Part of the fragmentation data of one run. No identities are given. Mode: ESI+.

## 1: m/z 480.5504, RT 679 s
mzs: [480.552, 256.310, 477.359, 282.313, 452.422, 478.273, 424.828, 137.056, 473.827, 201.094, 228.261, 228.965, 478.326, 242.190]
intensities: [100, 10, 7, 6, 5, 5, 5, 4, 4, 4, 4, 4, 4, 4]

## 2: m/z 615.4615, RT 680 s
mzs: [615.467, 613.483, 363.248, 361.234, 296.056, 131.086, 303.250, 423.491, 364.372, 277.150, 226.952, 301.074, 602.638, 293.180]
intensities: [100, 58, 53, 48, 16, 14, 14, 14, 13, 13, 13, 13, 12, 12]

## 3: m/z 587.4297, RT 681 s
mzs: [587.428, 585.485, 359.218, 361.240, 341.199, 584.428, 283.256, 363.247, 249.152, 317.146, 584.386, 313.220, 336.406, 163.145]
intensities: [100, 45, 33, 11, 10, 10, 9, 9, 8, 8, 8, 8, 8, 8]

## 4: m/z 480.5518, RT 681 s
mzs: [480.548, 403.123, 478.446, 368.997, 281.690, 442.296, 312.337, 177.124, 228.281, 367.225, 462.508, 400.323, 464.809, 448.167]
intensities: [100, 5, 4, 4, 4, 4, 3, 3, 3, 3, 3, 3, 3, 3]

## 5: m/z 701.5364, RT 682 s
mzs: [698.408, 226.952, 430.910, 158.963, 698.553, 699.372, 449.358, 427.318, 699.414, 521.693, 621.269, 82.003, 676.365, 699.500]
intensities: [100, 94, 70, 55, 48, 42, 37, 28, 28, 27, 27, 26, 26, 25]

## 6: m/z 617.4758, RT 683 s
mzs: [617.470, 615.459, 361.232, 363.248, 364.249, 362.242, 249.152, 360.228, 333.209, 598.440, 279.147, 614.517, 263.157, 614.466]
intensities: [100, 40, 18, 14, 11, 5, 5, 5, 4, 4, 4, 4, 4, 4]

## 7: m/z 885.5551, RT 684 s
mzs: [885.552, 508.283, 581.307, 580.296, 507.272, 883.531, 582.316, 533.256, 715.408, 493.252, 494.269, 536.313, 593.268, 509.285]
intensities: [100, 47, 34, 21, 19, 18, 16, 14, 14, 13, 13, 13, 12, 11]

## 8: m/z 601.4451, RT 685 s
mzs: [601.446, 599.470, 226.951, 361.230, 343.239, 547.484, 293.210, 598.391, 598.892, 483.929, 407.294, 158.964, 202.147, 388.357]
intensities: [100, 44, 42, 32, 27, 27, 22, 19, 18, 17, 16, 15, 15, 15]

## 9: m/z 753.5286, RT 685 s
mzs: [753.532, 710.365, 709.414, 617.477, 711.388, 709.358, 447.909, 275.135, 613.492, 749.510, 167.097, 327.242, 275.248, 125.139]
intensities: [100, 37, 18, 18, 18, 14, 12, 11, 11, 11, 10, 10, 10, 10]

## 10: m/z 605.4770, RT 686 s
mzs: [605.475, 603.463, 349.226, 602.442, 200.947, 503.778, 603.545, 162.907, 313.265, 331.236, 161.033, 226.942, 286.238, 381.201]
intensities: [100, 23, 5, 4, 3, 3, 3, 3, 3, 2, 2, 2, 2, 2]

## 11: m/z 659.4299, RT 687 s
mzs: [659.423, 430.212, 431.217, 394.234, 432.210, 657.526, 433.210, 395.236, 655.534, 656.529, 657.428, 361.221, 656.492, 551.932]
intensities: [100, 98, 39, 35, 32, 16, 13, 9, 9, 9, 9, 9, 9, 8]

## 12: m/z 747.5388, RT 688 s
mzs: [747.536, 745.538, 709.377, 745.594, 744.504, 494.577, 265.182, 744.551, 249.180, 745.411, 416.317, 117.144, 387.267, 411.297]
intensities: [100, 55, 42, 29, 21, 18, 17, 17, 14, 13, 12, 12, 12, 12]

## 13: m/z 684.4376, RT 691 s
mzs: [684.437, 430.211, 431.216, 432.213, 394.236, 619.484, 433.217, 682.442, 363.254, 614.434, 617.477, 681.520, 303.162, 618.480]
intensities: [100, 35, 14, 13, 12, 11, 7, 4, 4, 4, 4, 4, 4, 4]

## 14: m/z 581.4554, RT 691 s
mzs: [327.230, 581.455, 328.235, 329.242, 226.954, 277.219, 579.349, 325.212, 565.471, 283.320, 362.929, 141.135, 312.228, 145.090]
intensities: [100, 31, 23, 21, 14, 12, 12, 11, 10, 10, 10, 9, 9, 9]

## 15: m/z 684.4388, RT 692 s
mzs: [684.432, 430.210, 431.214, 432.205, 394.234, 395.234, 617.470, 619.482, 681.546, 158.965, 618.465, 433.208, 379.909, 249.148]
intensities: [100, 44, 14, 13, 11, 4, 4, 4, 4, 4, 3, 3, 3, 3]

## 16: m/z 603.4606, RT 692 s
mzs: [603.456, 601.448, 329.241, 600.491, 599.326, 267.161, 538.039, 291.188, 548.914, 600.458, 292.195, 411.363, 324.660, 529.216]
intensities: [100, 13, 6, 4, 4, 3, 3, 3, 3, 3, 3, 3, 3, 3]

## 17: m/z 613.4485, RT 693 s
mzs: [613.445, 361.235, 359.216, 611.498, 610.410, 226.951, 610.496, 245.246, 291.195, 525.514, 277.210, 321.245, 291.161, 445.944]
intensities: [100, 54, 39, 33, 30, 23, 22, 22, 16, 16, 16, 16, 16, 16]

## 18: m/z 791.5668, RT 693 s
mzs: [791.559, 394.401, 789.623, 524.848, 788.611, 307.714, 167.150, 500.926, 789.546, 584.394, 538.426, 158.970, 258.178, 711.547]
intensities: [100, 20, 14, 11, 11, 10, 9, 9, 9, 9, 9, 9, 9, 8]

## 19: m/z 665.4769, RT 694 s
mzs: [665.472, 663.437, 663.480, 662.459, 198.066, 376.209, 663.553, 362.931, 417.396, 553.348, 449.955, 402.304, 403.286, 662.516]
intensities: [100, 6, 6, 6, 5, 5, 4, 4, 4, 3, 3, 3, 3, 3]

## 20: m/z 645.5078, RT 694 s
mzs: [645.503, 643.489, 642.478, 389.265, 363.249, 343.223, 642.925, 642.421, 390.271, 643.285, 641.481, 131.085, 577.482, 336.278]
intensities: [100, 51, 16, 16, 13, 10, 9, 9, 9, 7, 7, 7, 7, 6]

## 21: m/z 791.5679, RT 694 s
mzs: [394.402, 395.407, 791.566, 396.405, 492.963, 360.241, 387.709, 652.873, 654.298, 358.204, 374.249, 464.265, 427.352, 651.475]
intensities: [100, 58, 57, 16, 11, 11, 10, 9, 9, 9, 9, 9, 9, 9]

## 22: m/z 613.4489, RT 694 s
mzs: [611.488, 361.238, 610.483, 545.456, 276.182, 609.469, 173.137, 305.310, 333.159, 97.101, 125.937, 363.930, 611.343, 357.240]
intensities: [100, 57, 57, 56, 46, 45, 43, 42, 41, 39, 39, 39, 39, 38]

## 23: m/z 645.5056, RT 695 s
mzs: [645.503, 643.489, 575.459, 642.466, 361.236, 642.919, 263.159, 249.144, 643.308, 163.159, 249.112, 353.288, 632.854, 576.056]
intensities: [100, 78, 26, 19, 14, 14, 13, 10, 10, 10, 9, 8, 8, 8]

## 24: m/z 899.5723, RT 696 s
mzs: [899.568, 507.272, 594.316, 595.323, 596.331, 522.299, 550.332, 731.416, 508.274, 521.293, 523.304, 867.532, 868.548, 662.382]
intensities: [100, 49, 45, 42, 39, 27, 23, 23, 22, 22, 18, 18, 17, 15]

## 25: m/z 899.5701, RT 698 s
mzs: [899.561, 595.327, 522.295, 521.292, 594.318, 507.273, 596.324, 812.497, 523.299, 799.461, 897.531, 508.277, 812.529, 662.385]
intensities: [100, 56, 34, 31, 26, 23, 18, 18, 17, 17, 17, 16, 14, 12]

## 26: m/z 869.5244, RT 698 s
mzs: [869.518, 593.272, 867.558, 592.264, 533.253, 581.311, 866.593, 226.952, 641.276, 852.567, 865.626, 391.271, 867.606, 867.541]
intensities: [100, 55, 37, 31, 28, 25, 22, 19, 15, 15, 14, 14, 13, 13]

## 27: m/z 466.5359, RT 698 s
mzs: [466.529, 463.383, 463.505, 234.825, 259.241, 308.161, 463.269, 270.316, 254.276, 417.892, 306.898, 432.191, 359.980, 457.973]
intensities: [100, 17, 14, 11, 11, 10, 10, 10, 9, 9, 8, 8, 8, 8]

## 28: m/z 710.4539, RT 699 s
mzs: [710.450, 430.207, 431.207, 394.237, 645.510, 301.217, 643.505, 226.949, 432.212, 707.436, 138.047, 639.432, 433.204, 639.044]
intensities: [100, 31, 19, 12, 10, 10, 9, 9, 8, 7, 7, 6, 6, 6]

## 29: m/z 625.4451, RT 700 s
mzs: [625.440, 369.202, 622.447, 370.207, 623.500, 397.226, 623.448, 623.292, 623.402, 522.494, 623.515, 310.317, 622.296, 604.668]
intensities: [100, 91, 34, 27, 24, 15, 15, 13, 13, 12, 11, 11, 11, 10]

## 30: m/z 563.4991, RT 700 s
mzs: [563.495, 561.481, 362.928, 158.960, 560.465, 226.950, 294.942, 561.597, 560.521, 229.186, 275.157, 430.905, 251.144, 561.241]
intensities: [100, 42, 25, 22, 20, 20, 14, 14, 13, 11, 11, 11, 10, 10]

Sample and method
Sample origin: Cyanobacteria
Acquired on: maXis
Study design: A collection of cyanobacterial samples (plate 31) analysed by LC-MS/MS on a maXis instrument for GNPS molecular networking. Runs are fractions or extracts of different cyanobacterial strains, with no designed comparison between conditions.
Sample: method: maXis instrument
Data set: Cyanobacterial collection Plate31
